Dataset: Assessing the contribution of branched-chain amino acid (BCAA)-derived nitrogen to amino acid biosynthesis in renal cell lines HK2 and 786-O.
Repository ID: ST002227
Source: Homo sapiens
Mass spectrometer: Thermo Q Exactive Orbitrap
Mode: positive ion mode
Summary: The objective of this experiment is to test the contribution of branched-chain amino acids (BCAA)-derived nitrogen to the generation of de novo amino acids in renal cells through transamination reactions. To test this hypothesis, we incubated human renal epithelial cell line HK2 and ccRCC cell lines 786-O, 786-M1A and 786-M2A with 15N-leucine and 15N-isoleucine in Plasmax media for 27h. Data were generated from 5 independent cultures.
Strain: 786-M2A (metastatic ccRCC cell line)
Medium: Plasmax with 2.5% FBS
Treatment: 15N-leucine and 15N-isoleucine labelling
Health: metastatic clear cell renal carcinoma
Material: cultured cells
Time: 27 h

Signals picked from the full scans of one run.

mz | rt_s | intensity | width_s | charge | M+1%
374.856 | 1044 | 6.6e5 | 18 | - | -
350.986 | 1044 | 5.5e5 | 28 | - | -
186.911 | 1044 | 4.6e5 | 23 | - | -
128.934 | 1044 | 4.0e5 | 15 | - | -
180.963 | 1044 | 2.9e5 | 30 | - | -
213.109 | 1044 | 1.8e5 | 11 | - | -
242.913 | 1045 | 4.4e5 | 24 | - | -
226.936 | 1045 | 3.0e5 | 15 | - | -
352.983 | 1045 | 2.3e5 | 15 | - | -
229.140 | 1045 | 2.2e5 | 36 | - | -
352.874 | 1045 | 1.7e5 | 22 | - | -
484.894 | 1045 | 1.7e5 | 19 | - | -
234.956 | 1045 | 1.7e5 | 7 | - | -
440.828 | 1045 | 1.6e5 | 9 | - | -
359.895 | 1045 | 1.5e5 | 16 | - | -
128.966 | 1047 | 8.7e5 | 15 | - | -
227.125 | 1047 | 5.1e5 | 20 | - | -
168.951 | 1047 | 3.3e5 | 20 | - | -
695.849 | 1047 | 3.2e5 | 15 | - | -
252.024 | 1047 | 2.7e5 | 14 | - | -
236.933 | 1047 | 2.4e5 | 15 | - | -
173.078 | 1047 | 2.3e5 | 18 | - | -
480.820 | 1047 | 2.1e5 | 14 | - | -
594.832 | 1047 | 2.0e5 | 8 | - | -
408.868 | 1047 | 2.0e5 | 11 | - | -
129.072 | 1047 | 1.9e5 | 10 | - | -
418.846 | 1047 | 9.5e4 | 7 | - | -
128.964 | 1048 | 7.2e5 | 18 | - | -
612.836 | 1048 | 5.6e5 | 9 | - | -
663.846 | 1048 | 4.7e5 | 9 | - | -
414.848 | 1048 | 4.5e5 | 25 | - | -
274.922 | 1048 | 3.7e5 | 13 | - | -
239.088 | 1048 | 3.5e5 | 30 | - | -
546.792 | 1048 | 3.3e5 | 11 | - | -
707.809 | 1048 | 3.3e5 | 10 | - | -
273.166 | 1048 | 3.0e5 | 60 | - | -
292.907 | 1048 | 2.8e5 | 27 | - | -
615.812 | 1048 | 2.7e5 | 10 | 1 | 47
142.966 | 1048 | 2.6e5 | 10 | - | -
234.897 | 1048 | 2.4e5 | 9 | - | -
586.784 | 1048 | 2.3e5 | 13 | - | -
342.896 | 1048 | 1.3e5 | 18 | - | -
253.962 | 1048 | 1.2e5 | 15 | - | -
378.878 | 1048 | 1.1e5 | 10 | - | -
274.958 | 1048 | 9.4e4 | 7 | - | -
84.963 | 1048 | 8.5e4 | 17 | - | -
685.827 | 1049 | 1.1e6 | 8 | 1 | 10
128.913 | 1049 | 9.4e5 | 19 | - | -
128.992 | 1049 | 8.7e5 | 13 | - | -
128.945 | 1049 | 8.4e5 | 16 | - | -
128.970 | 1049 | 8.0e5 | 6 | - | -
348.989 | 1049 | 7.9e5 | 23 | - | -
727.819 | 1049 | 7.6e5 | 10 | - | -
696.818 | 1049 | 7.3e5 | 9 | - | -
234.929 | 1049 | 7.1e5 | 18 | - | -
209.972 | 1049 | 6.6e5 | 19 | - | -
601.846 | 1049 | 6.1e5 | 14 | - | -
168.953 | 1049 | 4.9e5 | 19 | - | -
623.827 | 1049 | 4.7e5 | 10 | - | -
634.818 | 1049 | 4.4e5 | 9 | - | -
590.855 | 1049 | 4.4e5 | 8 | - | -
234.901 | 1049 | 4.0e5 | 16 | - | -
561.828 | 1049 | 3.4e5 | 5 | - | -
747.828 | 1049 | 3.2e5 | 5 | - | -
168.939 | 1049 | 3.0e5 | 11 | - | -
603.818 | 1049 | 2.9e5 | 9 | - | -
316.920 | 1049 | 2.7e5 | 14 | - | -
274.889 | 1049 | 2.7e5 | 13 | - | -
147.998 | 1049 | 2.3e5 | 14 | - | -
168.935 | 1049 | 2.0e5 | 5 | - | -
286.928 | 1049 | 1.9e5 | 10 | - | -
234.820 | 1049 | 1.6e5 | 16 | - | -
145.980 | 1049 | 1.2e5 | 18 | - | -
643.837 | 1050 | 9.2e5 | 11 | - | -
674.836 | 1050 | 9.0e5 | 9 | - | -
102.974 | 1050 | 8.9e5 | 14 | - | -
698.764 | 1050 | 6.5e5 | 13 | - | -
310.206 | 1050 | 6.5e5 | 28 | - | -
665.818 | 1050 | 6.2e5 | 8 | - | -
581.836 | 1050 | 5.1e5 | 9 | - | -
705.836 | 1050 | 4.2e5 | 5 | - | -
317.915 | 1050 | 4.2e5 | 13 | - | -
186.956 | 1050 | 4.0e5 | 18 | - | -
248.930 | 1050 | 3.7e5 | 9 | - | -
696.849 | 1050 | 3.3e5 | 15 | - | -
539.846 | 1050 | 3.1e5 | 11 | - | -
645.809 | 1050 | 3.1e5 | 4 | - | -
687.801 | 1050 | 2.7e5 | 6 | - | -
550.837 | 1050 | 2.3e5 | 9 | - | -
594.802 | 1050 | 2.2e5 | 13 | - | -
349.195 | 1050 | 2.2e5 | 14 | - | -
442.874 | 1050 | 2.2e5 | 11 | - | -
210.942 | 1050 | 2.1e5 | 8 | - | -
528.854 | 1050 | 2.1e5 | 14 | - | -
621.854 | 1050 | 1.9e5 | 9 | - | -
127.969 | 1050 | 1.8e5 | 13 | - | -
675.338 | 1050 | 9.8e4 | 6 | - | -
91.988 | 1050 | 9.1e4 | 15 | - | -
742.755 | 1052 | 6.5e5 | 13 | - | -
541.819 | 1052 | 3.7e5 | 9 | - | -
302.904 | 1052 | 3.6e5 | 11 | - | -
104.008 | 1052 | 3.3e5 | 11 | - | -
656.801 | 1052 | 3.2e5 | 6 | - | -
718.799 | 1052 | 2.9e5 | 9 | - | -
254.932 | 1052 | 2.3e5 | 9 | - | -
250.948 | 1052 | 2.2e5 | 13 | - | -
697.320 | 1052 | 1.1e5 | 6 | - | -
357.907 | 1052 | 1.0e5 | 9 | - | -
136.075 | 1053 | 8.2e5 | 9 | - | -
171.099 | 1053 | 6.5e5 | 22 | - | -
105.042 | 1053 | 5.6e5 | 22 | - | -
735.805 | 1053 | 2.7e5 | 10 | - | -
454.841 | 1053 | 2.3e5 | 11 | - | -
415.167 | 1053 | 2.1e5 | 11 | - | -
257.135 | 1053 | 1.8e5 | 29 | - | -
334.864 | 1053 | 1.3e5 | 14 | - | -
422.883 | 1053 | 1.2e5 | 8 | - | -
104.992 | 1053 | 1.0e5 | 16 | - | -
128.942 | 1054 | 8.1e5 | 14 | - | -
128.995 | 1054 | 4.3e5 | 13 | - | -
234.953 | 1054 | 3.9e5 | 10 | - | -
253.931 | 1054 | 3.8e5 | 15 | - | -
292.920 | 1054 | 3.7e5 | 13 | - | -
559.854 | 1054 | 3.6e5 | 8 | - | -
274.897 | 1054 | 3.5e5 | 14 | - | -
736.746 | 1054 | 3.2e5 | 12 | - | -
356.912 | 1054 | 2.4e5 | 10 | - | -
693.814 | 1055 | 3.2e5 | 6 | - | -
651.823 | 1055 | 2.8e5 | 11 | - | -
168.967 | 1055 | 2.8e5 | 8 | - | -
724.813 | 1055 | 2.8e5 | 10 | - | -
251.943 | 1055 | 2.3e5 | 13 | - | -
640.832 | 1055 | 2.2e5 | 5 | - | -
274.954 | 1055 | 2.1e5 | 14 | - | -
652.765 | 1057 | 5.7e5 | 12 | - | -
608.774 | 1057 | 5.2e5 | 10 | - | -
662.815 | 1057 | 2.8e5 | 8 | - | -
234.884 | 1057 | 2.7e5 | 6 | - | -
609.832 | 1057 | 2.3e5 | 6 | - | -
213.109 | 1057 | 1.9e5 | 33 | - | -
168.925 | 1057 | 1.7e5 | 10 | - | -
628.837 | 1057 | 9.0e4 | 9 | - | -
732.801 | 1058 | 1.1e6 | 10 | 1 | 15
626.837 | 1058 | 9.6e5 | 12 | - | -
630.783 | 1058 | 8.4e5 | 9 | - | -
710.819 | 1058 | 8.1e5 | 12 | - | -
692.783 | 1058 | 5.3e5 | 12 | - | -
674.746 | 1058 | 5.1e5 | 12 | - | -
682.824 | 1058 | 2.7e5 | 8 | - | -
226.910 | 1058 | 2.4e5 | 13 | - | -
566.837 | 1058 | 2.2e5 | 10 | - | -
704.804 | 1058 | 2.0e5 | 9 | - | -
673.803 | 1058 | 1.9e5 | 8 | - | -
730.739 | 1058 | 1.8e5 | 8 | - | -
690.807 | 1058 | 1.6e5 | 9 | - | -
330.876 | 1059 | 1.1e6 | 12 | - | -
608.801 | 1059 | 9.7e5 | 12 | 1 | 18
546.802 | 1059 | 8.3e5 | 9 | - | -
436.840 | 1059 | 6.7e5 | 10 | - | -
374.866 | 1059 | 5.9e5 | 12 | - | -
374.891 | 1059 | 5.5e5 | 14 | - | -
714.765 | 1059 | 5.0e5 | 9 | - | -
139.018 | 1059 | 4.1e5 | 9 | - | -
668.737 | 1059 | 2.4e5 | 10 | - | -
708.756 | 1059 | 2.4e5 | 9 | - | -
690.721 | 1059 | 2.4e5 | 8 | - | -
588.819 | 1059 | 1.7e5 | 9 | - | -
136.075 | 1061 | 7.9e5 | 9 | - | -
580.811 | 1061 | 7.5e5 | 13 | - | -
458.873 | 1061 | 5.2e5 | 13 | - | -
518.785 | 1061 | 4.4e5 | 10 | - | -
726.793 | 1061 | 3.4e5 | 10 | - | -
240.886 | 1061 | 3.1e5 | 17 | - | -
646.756 | 1061 | 3.1e5 | 10 | - | -
748.774 | 1061 | 3.1e5 | 10 | - | -
270.900 | 1061 | 2.3e5 | 14 | - | -
442.835 | 1061 | 1.8e5 | 5 | - | -
452.814 | 1061 | 1.8e5 | 10 | - | -
430.822 | 1061 | 1.6e5 | 14 | - | -
434.829 | 1062 | 1.1e6 | 11 | - | -
478.792 | 1062 | 1.0e6 | 10 | - | -
664.793 | 1062 | 7.2e5 | 10 | - | -
456.812 | 1062 | 6.5e5 | 13 | - | -
98.984 | 1062 | 5.3e5 | 10 | - | -
602.793 | 1062 | 5.0e5 | 11 | - | -
686.775 | 1062 | 4.9e5 | 10 | - | -
428.795 | 1062 | 3.8e5 | 11 | - | -
540.793 | 1062 | 3.8e5 | 10 | - | -
562.775 | 1062 | 3.4e5 | 9 | - | -
414.819 | 1062 | 1.9e5 | 14 | - | -
624.748 | 1062 | 1.6e5 | 10 | - | -
498.828 | 1062 | 1.6e5 | 8 | - | -
558.829 | 1063 | 9.9e5 | 13 | - | -
496.829 | 1063 | 8.6e5 | 13 | - | -
518.811 | 1063 | 7.7e5 | 10 | - | -
228.006 | 1063 | 4.7e5 | 48 | - | -
584.756 | 1063 | 4.1e5 | 11 | - | -
494.766 | 1063 | 3.6e5 | 11 | - | -
624.775 | 1063 | 3.1e5 | 10 | - | -
346.849 | 1063 | 2.4e5 | 10 | - | -
